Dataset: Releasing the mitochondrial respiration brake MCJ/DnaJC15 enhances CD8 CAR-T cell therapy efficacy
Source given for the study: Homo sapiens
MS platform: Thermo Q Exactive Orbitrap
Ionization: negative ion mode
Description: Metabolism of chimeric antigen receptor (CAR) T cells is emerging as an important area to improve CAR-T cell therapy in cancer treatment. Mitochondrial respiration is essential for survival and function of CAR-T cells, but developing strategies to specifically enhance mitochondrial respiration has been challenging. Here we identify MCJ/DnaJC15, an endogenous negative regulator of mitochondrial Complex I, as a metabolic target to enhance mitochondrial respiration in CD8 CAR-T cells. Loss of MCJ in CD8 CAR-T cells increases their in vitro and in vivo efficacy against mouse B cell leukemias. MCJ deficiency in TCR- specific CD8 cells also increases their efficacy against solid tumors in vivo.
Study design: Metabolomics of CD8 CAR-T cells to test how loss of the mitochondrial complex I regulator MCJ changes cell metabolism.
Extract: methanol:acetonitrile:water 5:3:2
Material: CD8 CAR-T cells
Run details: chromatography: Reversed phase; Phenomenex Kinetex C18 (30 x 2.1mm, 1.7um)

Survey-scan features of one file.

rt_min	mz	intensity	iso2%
0.23	560.591	1.2e5	-
0.23	562.588	1.1e5	-
0.23	500.636	1.1e5	-
0.23	504.630	9.6e4	-
0.23	558.594	8.6e4	-
0.23	386.715	8.5e4	-
0.23	384.718	7.5e4	-
0.23	568.625	6.9e4	-
0.23	330.754	6.9e4	-
0.23	548.641	5.3e4	-
0.23	492.726	5.1e4	-
0.23	564.585	5.0e4	-
0.23	356.777	4.7e4	-
0.23	510.665	4.6e4	-
0.23	388.712	3.8e4	-
0.23	580.646	3.4e4	-
0.23	316.872	3.1e4	-
0.23	556.675	2.8e4	-
0.23	392.752	2.8e4	-
0.23	316.890	2.6e4	-
0.23	92.926	1.1e7	-
0.23	152.883	5.9e5	-
0.23	210.842	5.4e5	-
0.23	208.845	4.3e5	-
0.23	280.827	2.6e5	-
0.23	212.839	2.5e5	-
0.23	292.845	1.4e5	-
0.23	290.848	1.1e5	-
0.23	79.955	7.5e4	-
0.23	294.842	7.0e4	-
0.23	452.706	6.2e4	-
0.23	454.703	4.9e4	-
0.23	512.662	4.7e4	-
0.23	360.832	4.7e4	-
0.23	334.792	4.5e4	-
0.23	550.638	4.4e4	-
0.23	570.620	4.2e4	-
0.23	486.778	3.5e4	-
0.23	450.710	3.4e4	-
0.23	174.930	3.4e4	-
0.23	476.733	3.3e4	-
0.23	480.726	3.2e4	-
0.23	558.670	2.5e4	-
0.23	334.013	2.2e4	-
0.23	250.843	1.9e4	-
0.24	92.927	1.3e7	-
0.24	94.924	9.0e6	-
0.24	96.921	1.6e6	-
0.24	89.023	1.0e6	-
0.24	234.868	7.4e5	-
0.24	278.830	5.8e5	-
0.24	276.833	4.7e5	-
0.24	353.009	4.0e5	79
0.24	220.871	3.6e5	-
0.24	218.874	3.6e5	-
0.24	286.861	3.3e5	-
0.24	410.967	3.0e5	-
0.24	412.964	2.6e5	-
0.24	160.914	1.9e5	-
0.24	470.923	1.8e5	-
0.24	300.877	1.7e5	-
0.24	302.874	1.6e5	-
0.24	468.926	1.5e5	-
0.24	362.812	1.3e5	-
0.24	360.815	1.3e5	-
0.24	528.882	1.1e5	-
0.24	222.868	1.1e5	-
0.24	290.856	9.9e4	-
0.24	472.920	9.8e4	-
0.24	420.771	8.4e4	-
0.24	346.817	8.1e4	-
0.24	299.043	7.5e4	-
0.24	282.824	6.6e4	-
0.24	586.840	6.6e4	-
0.24	530.879	6.4e4	-
0.24	430.799	6.1e4	-
0.24	232.889	5.8e4	-
0.24	526.884	5.7e4	-
0.24	376.810	5.4e4	-
0.24	344.820	5.3e4	-
0.24	538.911	5.3e4	-
0.24	370.861	5.1e4	-
0.24	338.785	5.1e4	-
0.24	357.002	5.1e4	-
0.24	478.729	4.8e4	-
0.24	304.871	4.7e4	-
0.24	646.796	4.3e4	-
0.24	358.835	4.3e4	-
0.24	422.767	4.2e4	-
0.24	472.762	4.1e4	-
0.24	384.859	4.0e4	-
0.24	554.905	4.0e4	-
0.24	462.734	4.0e4	-
0.24	404.776	3.7e4	-
0.24	364.809	3.6e4	-
0.24	490.683	3.6e4	-
0.24	378.807	3.5e4	-
0.24	284.775	3.5e4	-
0.24	436.852	2.8e4	-
0.24	762.712	2.8e4	-
0.24	386.856	2.4e4	-
0.24	364.856	2.4e4	-
0.24	568.698	2.2e4	-
0.24	314.893	1.9e4	-
0.24	318.869	1.7e4	-
0.24	237.091	1.9e7	4
0.24	215.032	5.5e6	33
0.24	295.050	4.6e6	36
0.24	102.955	4.0e6	36
0.24	216.098	1.2e6	-
0.24	244.897	6.2e5	-
0.24	497.172	5.0e5	9
0.24	145.061	4.1e5	-
0.24	288.859	3.3e5	-
0.24	228.902	3.2e5	-
0.24	302.856	2.7e5	-
0.24	230.900	2.1e5	-
0.24	238.931	2.1e5	-
0.24	363.038	1.9e5	-
0.24	296.890	1.9e5	-
0.24	312.885	1.9e5	-
0.24	246.894	1.9e5	-
0.24	170.943	1.6e5	-
0.24	304.853	1.6e5	-
0.24	420.996	1.5e5	-
0.24	310.906	1.3e5	-
0.24	162.911	1.3e5	-
0.24	298.887	1.3e5	-
0.24	242.918	1.2e5	-
0.24	417.155	1.2e5	-
0.24	274.058	1.2e5	-
0.24	431.025	1.1e5	-
0.24	176.909	1.0e5	-
0.24	478.955	1.0e5	-
0.24	370.844	9.9e4	-
0.24	203.020	9.8e4	-
0.24	472.967	9.6e4	-
0.24	312.903	9.6e4	-
0.24	480.952	9.4e4	-
0.24	414.961	9.1e4	-
0.24	422.993	9.1e4	-
0.24	238.863	7.8e4	-
0.24	488.983	7.4e4	-
0.24	240.928	7.1e4	-
0.24	108.901	6.9e4	-
0.24	372.841	6.6e4	-
0.24	222.915	6.5e4	-
0.24	365.034	6.4e4	-
0.24	368.864	6.3e4	-
0.24	378.893	6.2e4	-
0.24	532.923	6.2e4	-
0.24	474.964	6.1e4	-
0.24	314.882	6.1e4	-
0.24	198.088	6.1e4	-
0.24	530.926	5.8e4	-
0.24	418.773	5.7e4	-
0.24	324.922	5.5e4	-
0.24	172.940	5.5e4	-
0.24	356.846	5.4e4	-
0.24	217.047	5.2e4	-
0.24	354.849	5.0e4	-
0.24	428.802	5.0e4	-
0.24	207.044	4.8e4	-
0.24	311.024	4.8e4	-
0.24	588.838	4.7e4	-
0.24	494.949	4.7e4	-
0.24	490.981	4.1e4	-
0.24	433.022	4.0e4	-
0.24	380.890	4.0e4	-
0.24	276.055	4.0e4	-
0.24	110.898	3.9e4	-
0.24	205.017	3.9e4	-
0.24	612.864	3.8e4	-
0.24	476.179	3.7e4	-
0.24	235.075	3.7e4	-
0.24	438.831	3.5e4	-
0.24	322.932	3.4e4	-
0.24	176.009	3.4e4	-
0.24	438.849	3.3e4	-
0.24	435.012	3.3e4	-
0.24	588.884	3.2e4	-
0.24	546.942	3.2e4	-
0.24	328.880	3.2e4	-
0.24	368.757	3.1e4	-
0.24	306.898	3.0e4	-
0.24	670.822	3.0e4	-
0.24	548.939	3.0e4	-
0.24	499.012	2.9e4	-
0.24	326.918	2.9e4	-
0.24	610.866	2.9e4	-
0.24	154.097	2.8e4	-
0.24	104.034	2.8e4	-
0.24	615.086	2.6e4	-
0.24	673.045	2.5e4	-
0.24	444.797	2.3e4	-
0.24	224.912	2.2e4	-
0.24	437.008	2.2e4	-
0.24	122.974	2.1e4	-
0.24	474.915	2.1e4	-
0.24	394.905	2.0e4	-
